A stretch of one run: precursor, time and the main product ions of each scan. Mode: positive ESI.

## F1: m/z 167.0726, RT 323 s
95.0552 25
96.0592 4
105.0758 4
107.0557 3
109.0346 3
111.0491 9
115.0590 2
121.0333 58
122.0381 3
123.0485 100
123.0829 3
124.0515 7
149.0632 10
151.0783 31
152.0844 3

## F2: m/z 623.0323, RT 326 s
125.9952 3
269.9360 4
287.9473 5
289.9410 6
290.9290 4
311.9452 4
329.9541 4
331.9526 11
333.9478 4
351.9586 9
352.9450 3
353.9543 6
373.9640 4
393.9684 25
395.9638 4
413.9743 17
415.9717 13
455.9863 21
457.9808 7
475.9934 24
477.9871 36
478.9831 5
540.0043 100
541.0063 11
558.0146 34
559.0150 4
623.0300 85

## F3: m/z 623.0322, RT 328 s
269.9364 4
287.9474 6
289.9411 7
290.9278 4
291.9364 4
329.9585 4
331.9518 12
333.9495 4
349.9676 4
351.9597 8
352.9461 4
353.9558 5
373.9616 4
393.9707 23
395.9661 4
411.9799 4
413.9748 16
415.9717 17
455.9852 20
457.9828 5
475.9911 22
477.9876 42
478.9827 3
540.0048 100
541.0074 12
558.0161 34
559.0170 4
623.0304 97

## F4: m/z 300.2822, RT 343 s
97.1062 5
123.1215 12
140.1467 19
141.1489 6
145.0552 6
155.0877 16
156.0903 7
171.1177 7
179.1046 5
187.1108 8
197.1053 6
197.1347 11
211.1489 37
219.2161 6
252.2684 37
253.1945 49
253.2764 14
254.2004 13
255.2071 6
261.9283 5
264.2676 20
265.2708 5
275.1948 6
282.2781 100
282.3154 10
283.2866 20
297.0967 6
298.3447 7

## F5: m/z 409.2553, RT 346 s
105.0758 4
111.0871 4
121.1080 3
125.0448 2
139.0417 3
145.1033 4
156.0379 4
169.0522 10
174.9963 3
178.0620 3
184.0757 4
218.1675 3
223.1522 3
225.1120 4
248.0633 3
280.1657 12
281.1350 6
291.1541 3
293.1718 6
304.1519 3
320.9534 3
321.1663 100
322.1729 21
337.2004 3
339.2241 3
368.2834 3
398.2263 3
409.2563 7

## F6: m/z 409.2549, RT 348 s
105.0771 4
135.1246 4
153.0528 7
156.0418 13
169.0505 33
170.0543 4
175.1334 4
183.0668 6
193.0851 4
202.1128 5
211.0969 5
211.1455 6
213.1624 4
217.0716 5
223.1312 9
225.1120 8
263.1249 7
269.1363 5
269.1963 7
276.2365 4
280.1690 12
281.1378 100
282.1387 8
292.2157 4
321.1695 41
322.1757 6
361.2116 4
368.2711 4

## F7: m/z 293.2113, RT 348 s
95.0498 10
103.0601 7
107.0559 12
107.0885 7
115.0421 7
119.0950 11
121.1081 7
123.1288 7
131.0906 6
137.1003 6
147.1216 7
149.0985 7
149.1399 11
151.1217 8
159.0895 8
159.1179 7
165.1392 7
169.0988 9
171.1234 6
175.1191 8
177.0965 7
179.1558 7
205.1636 11
216.0101 6
229.1915 10
269.1490 6
275.1280 8
293.2088 100

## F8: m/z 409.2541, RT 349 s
107.0880 4
109.1096 4
125.0067 4
133.0669 4
145.1046 4
162.0670 5
169.0515 8
171.1234 6
173.0964 4
175.1181 5
184.0771 6
215.1473 8
216.1330 5
223.1332 8
227.1465 5
239.1371 4
239.1924 4
249.1600 4
281.1353 29
282.1390 19
312.2824 4
319.1935 5
321.1665 100
322.1708 21
322.2087 4
323.1402 5
380.7698 5
397.2273 5

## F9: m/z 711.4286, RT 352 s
107.0155 20
163.1119 4
165.0912 5
166.1005 8
179.0718 7
179.1038 9
181.0890 3
184.0788 4
191.1050 12
194.1290 5
195.0995 51
196.1028 5
201.1600 4
207.0994 13
221.1148 58
222.1221 14
233.1159 25
234.1198 6
249.1060 5
250.1168 5
251.1237 58
252.1344 4
269.1217 3
279.1217 19
285.1004 4
367.2086 100
368.2116 17
369.2183 5

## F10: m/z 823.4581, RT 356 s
121.0603 6
128.0747 13
149.0980 4
185.1276 4
203.1556 4
243.1406 5
247.1278 5
257.1135 100
258.1141 17
263.1448 4
266.0847 5
266.1537 5
271.1456 4
272.1555 4
284.1581 13
285.1731 4
317.2051 5
331.2239 5
341.2139 6
342.2033 15
355.2015 5
365.2327 5
369.2133 27
370.1940 87
371.2007 17
384.2299 4
455.2483 56
456.2546 14

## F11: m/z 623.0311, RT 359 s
269.9382 4
274.9311 3
287.9467 4
289.9419 8
290.9245 4
291.9395 4
311.9476 4
329.9563 4
331.9540 10
333.9483 4
349.9664 4
351.9604 10
352.9426 3
353.9517 5
373.9661 4
393.9696 22
395.9644 5
413.9753 16
415.9715 14
455.9856 18
457.9829 7
475.9928 22
477.9876 40
478.9872 6
540.0056 100
541.0063 10
558.0162 30
623.0332 86

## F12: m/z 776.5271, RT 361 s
95.0927 1
184.0736 2
207.0978 2
229.1199 1
251.1627 1
310.2114 2
319.2124 2
322.1406 1
339.2906 5
340.2919 3
341.3007 1
409.2657 1
461.3052 1
462.2990 1
477.2938 3
479.2442 1
479.3170 2
480.3136 1
481.2896 1
481.3248 2
483.2848 2
496.3367 2
518.3169 1
534.2748 2
593.3896 1
631.4142 2
774.5274 2
776.5237 100

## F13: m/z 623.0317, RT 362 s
269.9362 5
289.9464 5
291.9397 4
311.9467 4
324.2263 4
331.9533 10
351.9609 9
353.9558 6
371.9686 4
373.9622 4
393.9702 22
395.9673 5
413.9754 14
415.9706 13
455.9861 17
457.9796 6
475.9938 21
477.9875 42
540.0054 96
541.0074 12
558.0148 35
559.0206 4
623.0312 100

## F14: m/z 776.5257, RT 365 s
175.1116 1
184.0761 4
197.1320 1
201.1268 1
241.0795 1
242.1243 1
256.1331 2
277.1555 2
301.2075 1
315.1624 1
315.1896 1
319.2234 2
333.2072 1
341.1825 1
342.2192 1
349.2245 1
363.2019 1
409.2826 1
411.2726 2
413.2719 2
435.2517 2
461.2990 2
481.2899 1
483.3019 2
508.8365 1
521.3044 2
631.4005 1
776.5254 100

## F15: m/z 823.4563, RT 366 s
103.0654 3
128.0708 8
152.1204 4
184.0772 5
198.1420 3
206.1225 3
221.1147 4
257.1121 66
258.1150 14
261.1267 4
266.1519 6
283.1308 4
283.1832 5
284.1593 11
310.1690 4
328.1783 4
335.1776 4
341.2216 5
342.2024 20
343.2101 4
369.2149 10
370.1949 100
371.1976 14
412.0224 3
443.2759 3
455.2499 43
456.2539 9
457.2539 4

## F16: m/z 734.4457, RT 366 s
128.0714 5
184.0751 100
185.0780 6
201.1595 5
215.1764 38
216.1844 6
257.1135 53
270.1383 7
284.1611 5
324.2284 6
342.2057 13
343.2040 6
369.2193 14
370.1959 68
371.2056 13
383.2368 8
384.2183 6
385.2169 5
410.2780 7
455.2493 52
456.2517 12
457.2975 5
589.5448 13
590.5627 21
591.5650 6
645.4377 26
646.4388 11
647.4161 11

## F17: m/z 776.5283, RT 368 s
104.1127 3
123.0837 1
184.0741 8
206.1292 9
207.1355 2
213.1553 2
217.1559 1
229.1511 1
247.1332 2
271.1293 1
335.2195 2
379.1557 1
415.1241 2
442.3202 2
463.2495 2
463.2827 4
464.2709 4
465.0957 2
465.2923 5
466.2737 2
466.3205 2
467.2115 2
467.3153 2
483.3158 2
484.3217 2
485.2601 1
522.3866 2
776.5291 100

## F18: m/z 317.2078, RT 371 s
117.0822 9
127.0795 7
129.0736 7
135.0833 8
147.1210 11
149.0599 6
149.0996 8
149.1201 8
159.1240 14
162.0954 6
166.1668 6
173.0515 11
173.1435 6
187.1210 8
191.1224 8
197.1378 7
199.1524 6
203.0300 8
205.0826 7
211.1549 9
215.0953 6
223.1684 6
229.1647 6
241.0726 6
247.1347 13
251.1203 7
299.1995 6
317.2059 100

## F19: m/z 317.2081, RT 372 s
95.0918 9
105.0736 9
109.1088 9
111.0852 5
112.0523 5
119.0886 7
120.0821 6
123.1276 11
124.1160 7
128.0809 6
133.0702 10
137.1372 5
147.0686 6
159.1187 7
161.1006 6
161.1385 6
163.1100 7
164.1538 6
171.1192 6
177.0134 6
177.1313 6
189.1652 10
211.0625 7
221.1624 6
243.0733 7
259.0842 6
272.2154 7
317.2113 100

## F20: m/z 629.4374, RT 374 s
207.1000 8
208.1030 2
247.1301 13
248.1351 4
317.2097 100
318.2116 25
335.2219 9
351.1829 4
369.1766 2

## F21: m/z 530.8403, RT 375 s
101.0789 5
118.1263 41
129.1017 11
143.0719 4
149.0973 7
177.0425 5
184.1704 30
208.0993 5
212.1673 100
213.1696 19
231.2008 5
235.1580 5
242.1502 6
269.1524 5
269.1868 55
270.1933 9
284.1551 5
299.1644 6
317.2090 14
318.2112 7
340.2586 13
358.2087 7
362.2529 5
368.2561 12
369.2444 6
453.3101 5
463.2562 6
514.3170 5

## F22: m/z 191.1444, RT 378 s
103.0582 8
105.0770 4
107.0533 100
108.0555 11
109.0544 3
119.0524 3
121.0703 26
122.0716 5
133.0652 3
135.0855 10
136.0869 3
162.1093 3

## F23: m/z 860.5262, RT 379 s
184.0745 82
232.1663 7
256.1292 17
296.1950 16
297.1991 5
313.1875 5
355.1968 46
356.2019 12
381.2476 26
382.2527 9
440.2508 100
441.2535 20
442.2662 21
509.3046 19
568.3108 15
581.3660 5
603.5361 9
612.4073 77
613.4101 27
614.4091 5
666.4222 12
667.3754 55
668.3809 21
669.3909 10
738.4178 18
822.5041 6
823.4647 21
824.4712 10

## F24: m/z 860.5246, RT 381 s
184.0748 40
256.1293 23
296.1984 23
355.1957 35
356.2001 9
381.2495 34
382.2505 10
440.2495 100
441.2515 23
442.2607 14
509.3102 18
510.3097 6
568.3121 13
569.3127 5
581.3672 6
603.5336 6
612.4083 11
626.4232 95
627.4263 28
628.4333 7
653.3611 49
654.3668 19
655.3723 7
666.4178 14
724.3969 19
725.4049 8
809.4544 23
810.4576 14

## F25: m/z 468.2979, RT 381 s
102.0723 12
107.0928 15
124.0833 9
129.1173 9
133.0911 51
149.1409 8
173.1298 11
177.1126 32
178.1129 12
187.0802 9
188.1081 9
191.1463 8
201.1357 10
207.1057 21
213.0927 12
221.1452 9
226.1831 12
235.1694 20
267.1132 8
279.2273 9
283.2063 14
309.1958 9
318.2116 10
341.1652 9
343.2185 13
419.2312 9
465.3173 18
468.2995 100

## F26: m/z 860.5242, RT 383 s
177.1160 14
184.0742 88
256.1294 34
296.1956 71
355.1960 84
381.2501 61
382.2503 12
440.2472 84
441.2474 31
442.2612 17
454.2622 56
509.3106 40
568.3082 26
601.5132 23
603.5365 19
612.4090 64
626.4236 100
627.4253 32
653.3685 45
654.3677 17
655.3730 19
666.4189 22
667.3854 30
679.4064 12
724.3983 34
809.4605 23
823.4629 14
823.5024 12

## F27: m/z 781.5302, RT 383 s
125.0032 2
184.0751 68
185.0767 2
466.3083 2
781.5300 100

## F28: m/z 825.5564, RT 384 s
120.0834 2
140.1466 2
159.0836 2
173.1306 2
176.1176 2
177.1246 2
184.0732 6
189.0878 2
211.0999 2
223.1321 2
226.1115 2
242.1653 2
283.1610 2
307.0919 2
350.6508 2
354.2370 2
355.2172 2
385.1737 2
395.2238 2
409.2172 2
457.2706 2
469.2856 2
507.3719 2
511.2805 2
511.3228 2
595.3313 2
624.4442 2
825.5562 100

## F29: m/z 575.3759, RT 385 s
297.2389 1
349.1840 3
407.1869 22
408.1909 4
517.3696 8
518.3694 2
575.3757 100

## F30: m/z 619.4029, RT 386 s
274.9305 1
289.9444 1
311.9460 1
329.9550 1
331.9528 2
333.9485 1
351.9588 3
353.9561 1
373.9636 1
393.2067 1
393.9699 4
395.9652 1
413.9761 4
415.9719 3
416.9587 1
451.2148 7
452.2193 2
455.9873 5
457.9827 2
475.9926 6
477.9874 9
478.9908 1
540.0052 27
541.0078 2
558.0156 8
561.3946 7
562.3984 2
619.4009 100

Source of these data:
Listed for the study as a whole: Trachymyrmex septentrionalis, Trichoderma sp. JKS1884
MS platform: maXis
Study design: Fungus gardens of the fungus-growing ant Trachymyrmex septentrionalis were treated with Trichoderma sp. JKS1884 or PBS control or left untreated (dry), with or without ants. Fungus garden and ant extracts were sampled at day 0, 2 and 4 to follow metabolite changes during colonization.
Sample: material: fungus garden; treatment: PBS control; extract: dichloromethane:methanol 2:1; time: day 4
Study: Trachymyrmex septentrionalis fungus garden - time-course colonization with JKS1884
